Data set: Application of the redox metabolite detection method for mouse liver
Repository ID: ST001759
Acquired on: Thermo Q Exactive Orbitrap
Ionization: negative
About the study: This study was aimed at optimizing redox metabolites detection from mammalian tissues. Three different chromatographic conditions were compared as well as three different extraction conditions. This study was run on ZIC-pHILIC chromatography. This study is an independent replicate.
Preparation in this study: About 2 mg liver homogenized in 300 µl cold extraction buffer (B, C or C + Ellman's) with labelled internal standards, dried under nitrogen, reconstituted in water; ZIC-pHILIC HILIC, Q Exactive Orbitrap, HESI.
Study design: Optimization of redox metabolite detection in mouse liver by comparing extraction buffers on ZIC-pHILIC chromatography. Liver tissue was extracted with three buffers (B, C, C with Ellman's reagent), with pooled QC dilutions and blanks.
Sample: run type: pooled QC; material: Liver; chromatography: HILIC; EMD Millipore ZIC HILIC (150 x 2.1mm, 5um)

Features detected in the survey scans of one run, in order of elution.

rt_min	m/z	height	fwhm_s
8.96	328.117	6.4e4	13
8.96	136.040	5.4e4	7
8.96	237.124	5.1e4	4
8.96	362.049	4.6e4	6
8.96	413.136	4.4e4	3
8.96	382.114	4.4e4	10
8.96	370.100	3.9e4	6
8.96	393.013	3.6e4	13
8.98	316.035	1.6e5	9
8.98	125.024	1.6e5	31
8.98	694.127	6.9e4	12
8.98	224.083	6.5e4	4
8.98	241.144	6.2e4	4
8.98	334.071	5.5e4	4
8.98	538.082	5.2e4	10
8.98	262.153	4.6e4	4
8.98	411.983	4.6e4	4
9.00	299.032	6.1e4	7
9.00	373.039	4.7e5	21
9.00	125.018	4.1e5	21
9.00	432.128	3.0e5	13
9.00	124.002	2.8e5	7
9.00	83.014	2.7e5	33
9.00	95.014	2.7e5	37
9.00	256.096	2.4e5	13
9.00	110.025	1.7e5	58
9.00	253.002	1.6e5	18
9.00	304.071	1.5e5	15
9.00	353.096	1.0e5	15
9.00	88.004	8.7e4	10
9.00	608.160	7.5e4	4
9.00	386.992	7.3e4	4
9.00	436.160	7.0e4	7
9.00	464.991	5.3e4	4
9.00	305.212	5.0e4	7
9.00	397.079	4.2e4	4
9.02	346.038	4.6e4	13
9.03	220.179	4.6e5	290
9.03	99.009	4.5e5	22
9.03	381.111	3.8e5	12
9.03	350.049	2.3e5	14
9.03	86.001	1.3e5	16
9.03	242.080	9.9e4	13
9.03	357.027	9.4e4	4
9.03	78.958	9.3e4	7
9.03	239.060	8.6e4	4
9.03	323.025	7.2e4	6
9.03	618.069	7.2e4	7
9.05	114.020	5.4e5	19
9.05	127.004	3.9e5	18
9.05	124.002	3.6e5	7
9.05	151.040	2.0e5	781
9.05	197.022	1.7e5	12
9.05	678.139	1.4e5	17
9.05	72.993	1.3e5	15
9.05	228.081	1.2e5	6
9.05	521.080	1.0e5	9
9.05	557.144	9.6e4	10
9.05	544.069	8.9e4	15
9.05	376.041	8.2e4	4
9.05	404.114	7.8e4	12
9.05	127.006	7.4e4	12
9.07	441.181	1.4e5	6
9.07	501.216	1.1e5	9
9.07	493.053	1.0e5	18
9.07	487.201	8.6e4	7
9.07	306.985	7.5e4	6
9.08	693.123	2.3e5	11
9.08	211.001	1.9e5	9
9.08	177.092	1.4e5	506
9.08	187.008	1.4e5	10
9.08	129.056	1.3e5	794
9.08	234.992	8.5e4	7
9.08	375.003	7.0e4	4
9.08	278.002	6.6e4	4
9.08	223.028	6.6e4	4
9.10	524.093	1.4e5	12
9.10	134.047	3.4e5	15
9.10	721.103	2.0e5	7
9.10	596.086	1.2e5	12
9.10	273.000	9.7e4	7
9.10	373.027	7.4e4	4
9.10	391.033	6.8e4	6
9.10	626.064	6.6e4	4
9.10	368.038	6.2e4	12
9.13	115.076	4.9e5	85
9.13	175.040	3.8e5	4
9.13	197.007	3.3e5	27
9.13	361.048	1.9e5	24
9.13	196.984	1.7e5	489
9.13	473.066	1.4e5	7
9.13	458.081	1.3e5	17
9.13	130.023	9.9e4	7
9.13	501.047	9.2e4	11
9.13	363.040	8.1e4	18
9.13	463.001	6.1e4	4
9.13	274.094	4.9e4	6
9.15	322.022	4.7e5	26
9.15	79.957	3.7e5	15
9.15	125.005	2.7e5	22
9.15	110.025	2.0e5	452
9.15	269.248	1.3e5	3
9.15	90.028	9.1e4	9
9.15	223.028	8.9e4	7
9.15	227.071	8.2e4	4
9.15	86.025	7.9e4	9
9.15	239.060	6.9e4	6
9.15	286.978	5.6e4	7
9.17	406.009	5.0e5	16
9.17	499.051	3.5e5	15
9.17	624.068	1.1e5	16
9.18	158.127	1.6e5	757
9.18	136.040	7.6e4	103
9.18	549.061	7.1e4	12
9.18	325.125	6.9e4	4
9.18	364.077	6.6e4	4
9.18	515.232	6.1e4	4
9.18	228.205	4.8e4	4
9.18	354.065	4.6e4	3
9.18	646.051	4.5e4	9
9.18	305.212	4.4e4	4
9.18	550.066	4.3e4	4
9.18	234.158	4.0e4	4
9.20	124.014	2.0e5	9
9.20	80.965	1.9e5	308
9.20	185.112	1.6e5	430
9.20	170.028	8.3e4	15
9.20	299.032	7.3e4	9
9.20	221.182	6.9e4	4
9.20	305.051	5.0e4	4
9.20	371.066	4.1e4	15
9.20	411.984	3.7e4	12
9.23	229.976	3.7e5	16
9.23	124.003	3.4e5	9
9.23	164.000	1.2e5	18
9.23	146.059	1.1e5	13
9.23	521.033	8.5e4	18
9.23	98.025	6.8e4	187
9.23	149.046	5.4e4	6
9.23	254.034	4.6e4	8
9.23	272.007	4.0e4	4
9.23	242.221	3.8e4	17
9.23	581.102	3.6e4	4
9.25	182.009	2.6e5	19
9.25	838.140	2.4e5	12
9.25	457.090	2.0e5	16
9.25	253.056	6.5e4	10
9.25	228.205	6.4e4	14
9.25	665.071	4.0e4	4
9.25	354.992	3.9e4	4
9.28	787.121	4.1e5	12
9.28	664.109	1.5e5	12
9.28	267.072	1.3e5	12
9.28	278.999	9.7e4	23
9.28	125.036	4.9e4	9
9.28	223.077	4.6e4	5
9.28	339.058	3.9e4	6
9.28	365.136	3.8e4	6
9.30	196.054	1.3e5	18
9.30	96.977	1.0e5	12
9.30	292.059	9.2e4	9
9.30	213.186	8.2e4	434
9.30	603.084	7.9e4	12
9.30	145.051	7.8e4	62
9.30	73.570	6.9e4	12
9.30	109.041	6.8e4	18
9.30	143.046	6.0e4	35
9.30	187.109	6.0e4	10
9.30	227.992	4.7e4	8
9.30	201.113	4.7e4	18
9.30	107.050	4.0e4	80
9.30	242.078	3.9e4	7
9.30	227.129	3.8e4	10
9.30	267.233	3.8e4	9
9.30	101.072	3.7e4	6
9.32	506.096	7.9e4	15
9.32	167.044	1.9e5	15
9.32	144.111	1.1e5	429
9.32	364.089	1.0e5	10
9.32	306.985	8.8e4	3
9.32	170.046	7.4e4	12
9.32	239.060	7.4e4	8
9.32	144.067	7.3e4	12
9.32	809.102	5.3e4	7
9.34	364.991	1.7e5	3
9.34	527.043	6.7e4	2
9.34	343.076	5.0e4	15
9.35	131.046	2.7e5	16
9.35	168.082	1.5e5	498
9.35	682.132	6.2e4	15
9.35	113.036	5.8e4	13
9.35	151.077	4.1e4	30
9.35	131.071	3.9e4	33
9.37	478.069	1.4e5	15
9.37	333.068	4.9e5	40
9.37	205.160	9.7e4	500
9.37	169.124	5.3e4	155
9.37	97.029	4.4e4	16
9.37	684.088	3.7e4	12
9.37	994.186	3.7e4	6
9.39	306.985	1.5e5	5
9.39	535.027	1.5e5	26
9.39	257.981	8.0e4	5
9.40	121.041	1.2e5	93
9.40	166.054	8.8e4	10
9.40	200.056	8.3e4	12
9.40	341.109	5.7e4	15
9.40	254.078	5.2e4	6
9.40	284.268	4.0e4	38
9.42	364.991	3.5e5	3
9.42	286.060	3.4e5	20
9.42	273.092	1.3e5	36
9.42	500.051	4.8e4	12
9.42	503.055	4.5e4	3
9.42	135.971	3.9e5	8
9.42	185.969	1.2e5	24
9.42	175.018	1.2e5	8
9.42	313.062	5.2e4	30
9.45	96.977	8.2e4	8
9.45	123.902	7.1e4	30
9.45	331.089	5.8e4	18
9.45	529.086	5.6e4	12
9.47	324.094	3.8e5	14
9.48	254.015	6.0e4	18
9.48	356.976	4.2e4	15
9.48	707.119	4.2e4	14
9.49	369.019	5.2e4	18
9.50	333.077	1.7e5	42
9.50	348.025	7.3e4	15
9.50	325.098	6.0e4	12
9.50	220.147	4.8e4	5
9.50	386.992	4.2e4	32
9.50	199.098	3.9e4	27
9.53	364.991	2.0e5	4
9.53	154.014	4.7e4	39
9.53	156.943	4.5e4	29
9.55	685.137	1.1e5	16
9.55	663.152	1.0e5	21
9.58	102.056	3.6e5	6
9.58	166.029	1.3e5	17
9.58	331.056	6.6e4	24
9.58	192.043	6.3e4	14
9.58	105.936	4.6e4	33
9.58	382.101	4.4e4	9
9.60	465.047	9.8e4	11
9.60	142.999	6.0e4	17
9.60	233.191	4.3e4	8
9.62	487.029	5.9e4	11
9.63	78.959	4.2e5	9
9.63	277.944	1.8e5	26
9.63	285.002	8.0e4	13
9.63	188.963	7.7e4	14
9.63	202.004	6.3e4	14
9.63	229.959	5.8e4	39
9.63	337.078	4.2e4	21
9.65	280.021	1.1e5	9
9.65	302.002	3.8e4	9
9.65	175.029	3.3e5	6
9.65	208.021	6.1e4	14
9.65	497.070	3.9e4	9
9.67	396.961	1.3e5	6
9.67	306.986	1.0e5	6
9.67	340.126	9.5e4	12
9.67	315.081	9.3e4	10
9.67	335.017	7.1e4	6
9.67	570.999	4.2e4	12
9.68	527.045	1.3e5	6
9.68	379.070	6.9e4	7
9.68	146.051	5.0e4	11
9.68	266.940	5.0e4	10
9.68	541.025	4.5e4	9
9.68	360.047	4.0e4	5
9.70	102.056	4.8e5	11
9.70	168.028	3.8e5	14
9.70	132.030	3.5e5	5
9.70	145.014	3.1e5	72
9.70	104.035	2.1e5	15
9.70	74.025	1.9e5	18
9.70	373.083	1.6e5	19
9.70	174.041	1.5e5	15
9.70	346.072	1.1e5	12
9.70	152.060	1.0e5	12
9.70	96.978	9.1e4	58
9.70	560.083	8.9e4	10
9.70	334.071	6.2e4	35
9.70	226.534	4.8e4	9
9.70	335.075	4.2e4	14
9.72	557.082	3.8e4	18
9.73	545.066	4.7e5	11
9.73	135.045	7.4e4	310
9.73	835.139	6.1e4	9
9.73	857.122	5.5e4	9
9.73	547.019	5.4e4	7
9.73	236.031	4.1e4	12
9.73	523.099	3.6e4	9
9.73	221.182	3.6e4	12
9.75	364.992	4.3e5	6
9.75	218.067	1.0e5	12
9.75	247.094	1.0e5	12
9.75	423.031	6.9e4	12
9.75	220.065	4.9e4	11
9.75	262.093	4.0e4	11
9.78	525.038	3.8e5	12
9.78	224.024	1.2e5	12
9.78	154.003	6.3e4	12
9.78	187.098	5.4e4	165
9.78	459.065	3.6e4	15
9.80	307.060	3.9e4	12
9.80	339.076	5.5e5	12
9.80	156.030	1.3e5	13
9.80	184.961	1.2e5	328
9.80	226.084	1.0e5	9
9.80	580.048	6.3e4	13
9.80	473.081	5.3e4	5
9.80	241.145	4.6e4	3
9.80	319.048	4.0e4	14
9.82	686.126	1.9e5	10
9.82	260.071	7.2e4	13
9.82	558.977	6.1e4	13
9.83	197.057	1.4e5	15
9.83	160.062	1.2e5	13
9.83	205.529	7.9e4	15
9.83	154.997	7.3e4	12
9.83	205.961	7.0e4	15
9.83	412.065	6.5e4	12
9.83	386.063	6.0e4	6
9.83	141.092	5.1e4	171
9.83	105.997	4.9e4	12
9.83	359.981	4.8e4	8
9.83	402.057	4.5e4	10
9.83	160.008	4.5e4	10
9.83	92.022	4.4e4	115
9.83	168.043	4.3e4	12
9.83	169.062	4.3e4	12
9.83	708.108	3.9e4	7
9.85	306.057	4.4e5	13
9.85	251.024	3.7e5	13
9.85	122.985	1.1e5	15
9.85	278.529	1.0e5	14
9.85	560.070	8.9e4	11
9.85	435.545	7.7e4	12
9.85	503.024	5.8e4	12
9.85	504.089	5.7e4	6
9.85	137.041	5.7e4	13
9.85	108.004	5.5e4	15
9.85	179.046	4.8e4	18
9.85	492.028	4.1e4	9
9.85	541.004	3.8e4	10
9.85	169.034	3.7e4	6
9.88	78.959	5.4e5	10
9.88	354.073	2.2e5	9
9.88	963.094	1.0e5	15
9.88	171.066	7.7e4	69
9.88	286.051	6.8e4	15
9.88	498.044	6.5e4	12
9.88	382.545	6.5e4	13
9.88	447.037	6.5e4	15
9.88	390.549	5.9e4	7
9.88	95.962	4.8e4	10
9.90	697.055	1.0e5	12
9.90	257.982	4.1e5	3
9.90	286.060	3.3e5	3
9.90	375.038	2.1e5	6
9.90	527.045	2.0e5	3
9.90	340.126	1.8e5	3
9.90	345.025	1.4e5	12
9.90	320.358	1.4e5	15
9.90	570.999	1.4e5	2
9.90	351.058	1.2e5	4
9.90	473.081	1.1e5	3
9.90	174.089	9.8e4	13
9.90	84.009	9.7e4	358
9.90	359.043	9.3e4	4
9.90	131.083	9.2e4	17
9.90	259.985	9.0e4	2
9.90	203.050	6.8e4	15
9.90	213.982	6.7e4	63
9.90	379.069	6.6e4	3
9.90	229.029	6.3e4	9
9.90	236.037	5.9e4	3
9.90	114.020	5.9e4	22
9.90	858.142	5.8e4	7
9.90	152.012	5.4e4	15
9.90	319.049	5.3e4	3
9.90	733.078	5.2e4	9
9.90	154.015	4.7e4	12
9.90	171.019	4.7e4	7
9.90	497.071	4.4e4	4
9.90	384.977	4.3e4	12
9.90	392.528	3.8e4	4
9.90	371.084	3.8e4	3
9.90	335.043	3.7e4	4
9.90	112.041	3.7e4	26
9.90	274.980	3.6e4	6
9.92	300.049	2.2e5	17
9.92	304.115	1.1e5	13
9.93	566.980	4.9e5	4
9.93	134.047	3.5e5	23
9.93	446.034	2.9e5	15
9.93	248.984	1.9e5	13
